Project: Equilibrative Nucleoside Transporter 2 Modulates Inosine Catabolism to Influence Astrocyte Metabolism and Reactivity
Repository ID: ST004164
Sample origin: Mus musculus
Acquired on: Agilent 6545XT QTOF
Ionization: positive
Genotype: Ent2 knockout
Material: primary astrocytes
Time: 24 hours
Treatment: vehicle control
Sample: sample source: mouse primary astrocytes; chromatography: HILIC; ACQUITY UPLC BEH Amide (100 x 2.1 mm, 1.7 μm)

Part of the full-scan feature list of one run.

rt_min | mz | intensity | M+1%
2.58 | 485.429 | 2.8e2 | -
2.59 | 75.055 | 9.6e2 | -
2.60 | 95.060 | 1.3e3 | -
2.60 | 121.040 | 1.1e3 | -
2.60 | 100.076 | 9.2e2 | -
2.60 | 331.109 | 8.1e2 | -
2.60 | 393.089 | 6.6e2 | -
2.60 | 144.065 | 5.4e2 | -
2.60 | 96.069 | 5.1e2 | -
2.60 | 137.069 | 2.9e2 | -
2.60 | 241.079 | 1.1e3 | -
2.60 | 283.069 | 9.2e2 | -
2.60 | 155.081 | 7.5e2 | -
2.60 | 100.040 | 6.6e2 | -
2.60 | 101.060 | 6.0e2 | -
2.60 | 219.099 | 5.4e2 | -
2.60 | 109.039 | 4.5e2 | -
2.60 | 215.102 | 3.4e2 | -
2.61 | 102.055 | 1.4e3 | -
2.61 | 160.096 | 6.0e2 | -
2.61 | 176.091 | 5.0e2 | -
2.61 | 194.102 | 5.0e2 | -
2.61 | 74.060 | 4.6e2 | -
2.61 | 117.110 | 3.9e2 | -
2.61 | 78.985 | 3.6e2 | -
2.61 | 226.108 | 3.1e2 | -
2.61 | 125.060 | 2.9e2 | -
2.62 | 391.284 | 7.5e2 | -
2.62 | 128.071 | 6.6e2 | -
2.62 | 153.091 | 6.0e2 | -
2.62 | 88.076 | 4.1e2 | -
2.62 | 243.132 | 3.8e2 | -
2.62 | 98.061 | 3.8e2 | -
2.62 | 185.118 | 2.9e2 | -
2.63 | 121.101 | 6.9e2 | -
2.63 | 169.086 | 6.4e2 | -
2.63 | 166.086 | 5.1e2 | -
2.63 | 142.122 | 4.9e2 | -
2.63 | 152.107 | 3.7e2 | -
2.63 | 83.085 | 3.6e2 | -
2.63 | 195.122 | 3.4e2 | -
2.64 | 342.195 | 1.4e3 | -
2.64 | 197.176 | 1.0e3 | -
2.64 | 218.113 | 6.6e2 | -
2.64 | 155.070 | 6.5e2 | -
2.64 | 127.075 | 5.8e2 | -
2.64 | 231.025 | 5.4e2 | -
2.64 | 124.086 | 4.3e2 | -
2.64 | 152.057 | 3.8e2 | -
2.64 | 80.050 | 3.5e2 | -
2.64 | 444.403 | 2.5e2 | -
2.64 | 113.059 | 7.0e2 | -
2.64 | 225.132 | 5.8e2 | -
2.64 | 140.069 | 5.4e2 | -
2.64 | 250.987 | 3.5e2 | -
2.65 | 122.096 | 6.3e2 | -
2.66 | 156.139 | 6.6e2 | -
2.66 | 126.066 | 3.4e2 | -
2.66 | 237.193 | 3.3e2 | -
2.66 | 169.132 | 3.0e2 | -
2.67 | 114.037 | 1.3e3 | -
2.67 | 143.118 | 7.1e2 | -
2.67 | 130.086 | 6.8e2 | -
2.67 | 413.266 | 3.7e2 | -
2.67 | 393.286 | 3.2e2 | -
2.67 | 196.169 | 2.7e2 | -
2.68 | 223.977 | 1.0e3 | -
2.68 | 114.103 | 8.5e2 | -
2.68 | 180.102 | 3.4e2 | -
2.68 | 447.343 | 3.3e2 | -
2.68 | 127.087 | 2.7e2 | -
2.69 | 222.113 | 8.0e2 | -
2.69 | 88.040 | 3.9e2 | -
2.69 | 436.090 | 2.9e2 | -
2.70 | 88.087 | 7.2e2 | -
2.70 | 81.045 | 6.1e2 | -
2.70 | 195.138 | 4.8e2 | -
2.70 | 108.081 | 4.0e2 | -
2.70 | 242.133 | 4.0e2 | -
2.70 | 108.044 | 3.9e2 | -
2.70 | 181.124 | 3.9e2 | -
2.70 | 155.109 | 3.7e2 | -
2.71 | 123.054 | 8.5e2 | -
2.71 | 417.095 | 3.7e2 | -
2.71 | 108.058 | 3.4e2 | -
2.71 | 125.060 | 3.3e2 | -
2.71 | 241.002 | 2.9e2 | -
2.71 | 244.078 | 2.8e2 | -
2.72 | 111.055 | 4.8e2 | -
2.72 | 211.134 | 3.1e2 | -
2.72 | 141.092 | 3.0e2 | -
2.72 | 202.105 | 2.5e2 | -
2.73 | 420.014 | 1.0e3 | -
2.73 | 135.081 | 3.1e2 | -
2.74 | 91.054 | 1.2e3 | -
2.74 | 109.065 | 6.2e2 | -
2.74 | 163.977 | 8.0e2 | -
2.74 | 119.049 | 8.0e2 | -
2.74 | 295.000 | 6.2e2 | -
2.74 | 501.065 | 5.7e2 | -
2.74 | 123.117 | 4.8e2 | -
2.74 | 251.982 | 4.6e2 | -
2.74 | 648.060 | 4.1e2 | -
2.74 | 670.042 | 3.9e2 | -
2.74 | 376.050 | 3.2e2 | -
2.74 | 567.010 | 3.1e2 | -
2.74 | 775.070 | 3.0e2 | -
2.75 | 398.032 | 1.1e3 | -
2.75 | 773.075 | 1.1e3 | -
2.75 | 95.049 | 6.2e2 | -
2.75 | 545.028 | 5.7e2 | -
2.75 | 795.056 | 5.3e2 | -
2.75 | 237.194 | 3.9e2 | -
2.75 | 121.065 | 3.7e2 | -
2.76 | 359.123 | 6.5e2 | -
2.76 | 147.044 | 6.0e2 | -
2.76 | 449.358 | 3.4e2 | -
2.76 | 354.237 | 3.2e2 | -
2.76 | 817.038 | 3.1e2 | -
2.77 | 127.024 | 6.6e2 | -
2.77 | 55.054 | 6.5e2 | -
2.77 | 273.018 | 6.2e2 | -
2.77 | 342.237 | 4.8e2 | -
2.77 | 214.190 | 4.1e2 | -
2.77 | 103.124 | 3.6e2 | -
2.77 | 147.077 | 3.4e2 | -
2.77 | 148.097 | 3.3e2 | -
2.77 | 525.043 | 3.0e2 | -
2.78 | 266.233 | 8.1e2 | -
2.78 | 153.138 | 5.8e2 | -
2.78 | 435.987 | 4.8e2 | -
2.78 | 222.196 | 4.5e2 | -
2.78 | 276.101 | 4.2e2 | -
2.78 | 189.086 | 3.7e2 | -
2.79 | 441.996 | 5.2e2 | -
2.79 | 196.143 | 4.0e2 | -
2.79 | 166.134 | 3.7e2 | -
2.79 | 108.044 | 3.4e2 | -
2.79 | 155.117 | 8.4e2 | -
2.79 | 93.070 | 6.1e2 | -
2.79 | 180.101 | 4.1e2 | -
2.79 | 297.165 | 3.0e2 | -
2.79 | 692.025 | 2.9e2 | -
2.80 | 103.955 | 7.7e2 | -
2.80 | 174.161 | 6.7e2 | -
2.80 | 90.110 | 2.6e2 | -
2.81 | 198.197 | 6.5e2 | -
2.81 | 137.078 | 4.0e2 | -
2.81 | 82.914 | 3.1e2 | -
2.82 | 479.952 | 4.4e2 | -
2.82 | 142.141 | 3.9e2 | -
2.82 | 288.984 | 2.9e2 | -
2.83 | 332.956 | 6.1e2 | -
2.83 | 457.969 | 4.3e2 | -
2.83 | 82.998 | 4.1e2 | -
2.89 | 157.097 | 1.2e3 | -
2.90 | 262.164 | 6.1e2 | -
2.91 | 138.055 | 9.9e2 | -
2.92 | 144.928 | 4.2e2 | -
2.93 | 182.082 | 1.3e3 | -
2.93 | 226.092 | 6.0e2 | -
2.93 | 139.051 | 5.0e2 | -
2.93 | 342.232 | 4.1e2 | -
2.94 | 123.044 | 8.0e2 | -
2.94 | 201.933 | 2.9e2 | -
2.94 | 104.082 | 1.3e3 | -
2.94 | 241.154 | 1.1e3 | -
2.94 | 158.997 | 4.3e2 | -
2.94 | 119.049 | 3.9e2 | -
2.95 | 145.050 | 1.0e3 | -
2.95 | 144.102 | 9.4e2 | -
2.95 | 91.054 | 5.9e2 | -
2.95 | 201.100 | 4.7e2 | -
2.96 | 316.982 | 1.0e3 | -
2.96 | 122.081 | 8.9e2 | -
2.96 | 463.978 | 5.2e2 | -
2.96 | 55.054 | 5.1e2 | -
2.96 | 114.066 | 4.6e2 | -
2.96 | 196.144 | 3.8e2 | -
2.96 | 375.098 | 3.3e2 | -
2.97 | 130.159 | 1.2e3 | -
2.97 | 359.124 | 6.7e2 | -
2.97 | 124.076 | 5.1e2 | -
2.97 | 101.008 | 4.9e2 | -
2.97 | 167.107 | 4.6e2 | -
2.97 | 310.966 | 4.0e2 | -
2.97 | 399.347 | 3.6e2 | -
2.97 | 588.990 | 2.9e2 | -
2.97 | 567.010 | 2.8e2 | -
2.97 | 109.101 | 2.6e2 | -
2.98 | 100.076 | 5.7e2 | -
2.98 | 441.995 | 5.3e2 | -
2.98 | 95.061 | 5.3e2 | -
2.98 | 213.208 | 5.1e2 | -
2.98 | 77.039 | 5.0e2 | -
2.98 | 435.985 | 4.8e2 | -
2.98 | 361.190 | 4.7e2 | -
2.98 | 143.154 | 4.5e2 | -
2.98 | 262.121 | 4.5e2 | -
2.98 | 112.077 | 3.3e2 | -
2.99 | 104.071 | 1.0e3 | -
2.99 | 294.999 | 6.3e2 | -
2.99 | 85.910 | 4.6e2 | -
2.99 | 105.954 | 3.6e2 | -
2.99 | 168.043 | 3.1e2 | -
2.99 | 102.091 | 6.4e2 | -
2.99 | 223.977 | 5.2e2 | -
2.99 | 457.967 | 3.5e2 | -
2.99 | 108.080 | 3.4e2 | -
2.99 | 82.914 | 3.2e2 | -
2.99 | 113.060 | 3.1e2 | -
3.00 | 420.014 | 1.1e3 | -
3.00 | 545.028 | 5.7e2 | -
3.00 | 106.087 | 5.4e2 | -
3.00 | 95.086 | 5.1e2 | -
3.00 | 81.070 | 4.2e2 | -
3.00 | 124.087 | 3.3e2 | -
3.01 | 817.037 | 3.6e2 | -
3.01 | 692.023 | 3.4e2 | -
3.02 | 795.057 | 9.0e2 | -
3.02 | 670.042 | 6.5e2 | -
3.02 | 811.029 | 2.8e2 | -
3.03 | 131.118 | 6.8e2 | -
3.03 | 297.160 | 5.4e2 | -
3.04 | 163.975 | 1.2e3 | -
3.04 | 648.060 | 8.3e2 | 33
3.04 | 539.020 | 5.6e2 | -
3.04 | 160.108 | 3.7e2 | -
3.04 | 751.093 | 7.1e2 | -
3.04 | 288.983 | 6.6e2 | -
3.04 | 413.999 | 6.4e2 | -
3.04 | 1023.102 | 6.4e2 | -
3.04 | 876.106 | 5.2e2 | -
3.04 | 585.554 | 3.4e2 | -
3.04 | 400.029 | 3.2e2 | -
3.05 | 376.050 | 1.1e3 | -
3.05 | 150.000 | 4.1e2 | -
3.06 | 273.017 | 9.2e2 | -
3.06 | 96.995 | 3.4e2 | -
3.07 | 81.913 | 3.8e2 | -
3.09 | 123.055 | 1.1e3 | -
3.09 | 271.158 | 8.4e2 | -
3.09 | 129.102 | 8.0e2 | -
3.09 | 172.181 | 6.7e2 | -
3.09 | 153.138 | 4.3e2 | -
3.09 | 83.911 | 1.4e3 | -
3.09 | 92.050 | 1.1e3 | -
3.09 | 112.076 | 1.0e3 | -
3.09 | 186.160 | 8.0e2 | -
3.09 | 332.956 | 5.9e2 | -
3.09 | 463.977 | 5.4e2 | -
3.09 | 111.055 | 3.8e2 | -
3.09 | 182.082 | 3.0e2 | -
3.10 | 185.960 | 1.3e3 | -
3.10 | 316.982 | 9.6e2 | -
3.10 | 248.149 | 8.0e2 | -
3.10 | 100.076 | 4.5e2 | -
3.10 | 84.996 | 3.5e2 | -
3.10 | 328.223 | 2.7e2 | -
3.10 | 217.229 | 2.6e2 | -
3.11 | 82.065 | 7.7e2 | -
3.11 | 124.076 | 5.4e2 | -
3.11 | 158.997 | 4.9e2 | -
3.11 | 304.169 | 3.4e2 | -
3.12 | 124.025 | 1.4e3 | -
3.12 | 93.057 | 4.0e2 | -
3.12 | 114.066 | 3.8e2 | -
3.12 | 393.285 | 2.8e2 | -
3.13 | 75.092 | 6.8e2 | -
3.13 | 261.174 | 5.2e2 | -
3.13 | 90.111 | 4.8e2 | -
3.13 | 104.081 | 3.5e2 | -
3.14 | 82.998 | 1.4e3 | -
3.14 | 91.054 | 4.8e2 | -
3.14 | 152.071 | 4.8e2 | -
3.14 | 148.097 | 4.2e2 | -
3.14 | 121.102 | 3.9e2 | -
3.14 | 121.040 | 3.2e2 | -
3.14 | 113.115 | 1.2e3 | -
3.14 | 204.132 | 7.3e2 | -
3.14 | 96.081 | 6.9e2 | -
3.14 | 222.113 | 6.1e2 | -
3.14 | 153.091 | 3.2e2 | -
3.14 | 256.248 | 2.8e2 | -
3.14 | 184.180 | 2.7e2 | -
3.15 | 198.087 | 4.9e2 | -
3.15 | 101.008 | 4.6e2 | -
3.15 | 79.054 | 4.0e2 | -
3.15 | 196.143 | 4.0e2 | -
3.15 | 123.092 | 3.6e2 | -
3.15 | 113.060 | 3.1e2 | -
3.16 | 73.085 | 1.2e3 | -
3.16 | 172.144 | 6.7e2 | -
3.16 | 167.107 | 6.0e2 | -
3.16 | 262.981 | 4.3e2 | -
3.16 | 189.086 | 3.9e2 | -
3.16 | 140.125 | 3.8e2 | -
3.16 | 169.133 | 3.5e2 | -
3.16 | 136.062 | 3.4e2 | -
3.17 | 110.071 | 8.7e2 | -
3.17 | 103.086 | 8.2e2 | -
3.17 | 123.081 | 7.4e2 | -
3.17 | 142.142 | 5.5e2 | -
3.17 | 156.077 | 3.4e2 | -
3.17 | 125.025 | 3.3e2 | -
3.17 | 107.086 | 3.3e2 | -
3.17 | 239.223 | 2.7e2 | -
3.18 | 97.065 | 6.7e2 | -
3.18 | 155.118 | 6.1e2 | -
3.18 | 292.125 | 4.7e2 | -
3.18 | 127.075 | 3.4e2 | -
3.18 | 251.982 | 3.3e2 | -
3.19 | 194.117 | 9.9e2 | -
3.19 | 202.180 | 6.7e2 | -
3.19 | 157.170 | 6.4e2 | -
3.19 | 223.977 | 6.0e2 | -
3.19 | 128.126 | 5.3e2 | -
3.19 | 55.054 | 4.9e2 | -
3.19 | 143.019 | 4.3e2 | -
3.19 | 217.117 | 4.1e2 | -
3.19 | 195.122 | 3.6e2 | -
3.19 | 288.289 | 3.3e2 | -
3.19 | 82.914 | 3.1e2 | -
3.19 | 156.148 | 3.0e2 | -
3.19 | 108.080 | 2.9e2 | -
3.19 | 335.106 | 1.2e3 | -
3.19 | 147.077 | 6.6e2 | -
3.19 | 139.051 | 5.3e2 | -
3.19 | 93.070 | 5.2e2 | -
3.19 | 229.155 | 4.9e2 | -
3.19 | 421.328 | 3.8e2 | -
3.19 | 246.138 | 3.2e2 | -
3.19 | 101.060 | 3.2e2 | -
3.20 | 103.955 | 1.1e3 | -
3.20 | 95.086 | 7.4e2 | -
3.20 | 268.090 | 6.2e2 | -
3.20 | 201.102 | 5.8e2 | -
3.20 | 149.024 | 4.2e2 | -
3.20 | 427.377 | 3.4e2 | -
3.20 | 109.101 | 3.0e2 | -
3.21 | 109.076 | 6.7e2 | -
3.21 | 122.096 | 5.6e2 | -
3.21 | 125.071 | 4.8e2 | -
3.21 | 105.954 | 4.7e2 | -
3.21 | 124.086 | 4.5e2 | -
3.22 | 187.108 | 1.0e3 | -
3.22 | 246.108 | 6.8e2 | -
3.22 | 81.070 | 5.5e2 | -
3.22 | 236.149 | 5.1e2 | -
3.22 | 139.095 | 3.8e2 | -
3.22 | 250.891 | 3.4e2 | -
3.24 | 198.197 | 1.4e3 | -
3.24 | 214.154 | 7.8e2 | -
3.24 | 354.779 | 8.3e2 | -
3.24 | 162.900 | 4.3e2 | -
3.24 | 186.197 | 3.4e2 | -
3.26 | 316.785 | 1.2e3 | -
3.27 | 332.816 | 6.0e2 | -
3.28 | 428.795 | 1.3e3 | -
3.28 | 180.872 | 1.1e3 | -
3.28 | 610.714 | 1.1e3 | -
3.28 | 528.770 | 8.1e2 | -
3.28 | 512.737 | 7.5e2 | -
3.28 | 430.793 | 6.1e2 | -
3.28 | 218.943 | 5.8e2 | -
3.28 | 194.905 | 4.1e2 | -
3.29 | 804.669 | 1.3e3 | 59
3.29 | 624.747 | 1.1e3 | -
3.29 | 316.919 | 7.1e2 | -
3.29 | 722.724 | 7.1e2 | -
3.29 | 626.746 | 6.4e2 | -
3.29 | 756.680 | 5.9e2 | -
3.29 | 1004.611 | 3.8e2 | -
3.29 | 724.723 | 3.5e2 | -
3.29 | 584.813 | 1.3e3 | -
3.29 | 904.643 | 1.1e3 | 38
3.29 | 1002.618 | 7.9e2 | -
3.29 | 902.646 | 7.7e2 | 82
3.29 | 488.834 | 7.1e2 | -
3.29 | 586.811 | 7.0e2 | -
3.29 | 292.881 | 6.9e2 | -
3.29 | 786.700 | 5.6e2 | -
3.29 | 1000.623 | 5.2e2 | 100
3.29 | 854.656 | 5.0e2 | -
3.29 | 855.655 | 4.9e2 | -
3.29 | 953.631 | 4.7e2 | -
3.29 | 952.634 | 4.5e2 | -
3.29 | 737.712 | 4.3e2 | -
3.29 | 833.691 | 3.3e2 | -
3.30 | 964.681 | 1.2e3 | -
3.30 | 1100.596 | 1.2e3 | 41
3.30 | 768.728 | 9.2e2 | -
3.30 | 670.754 | 9.0e2 | -
3.30 | 1098.600 | 7.9e2 | 71
3.30 | 866.706 | 7.0e2 | -
3.30 | 785.701 | 6.5e2 | -
3.30 | 981.654 | 5.8e2 | 87
3.30 | 834.689 | 5.4e2 | 85
3.30 | 572.778 | 4.9e2 | -
3.30 | 1198.572 | 4.8e2 | -
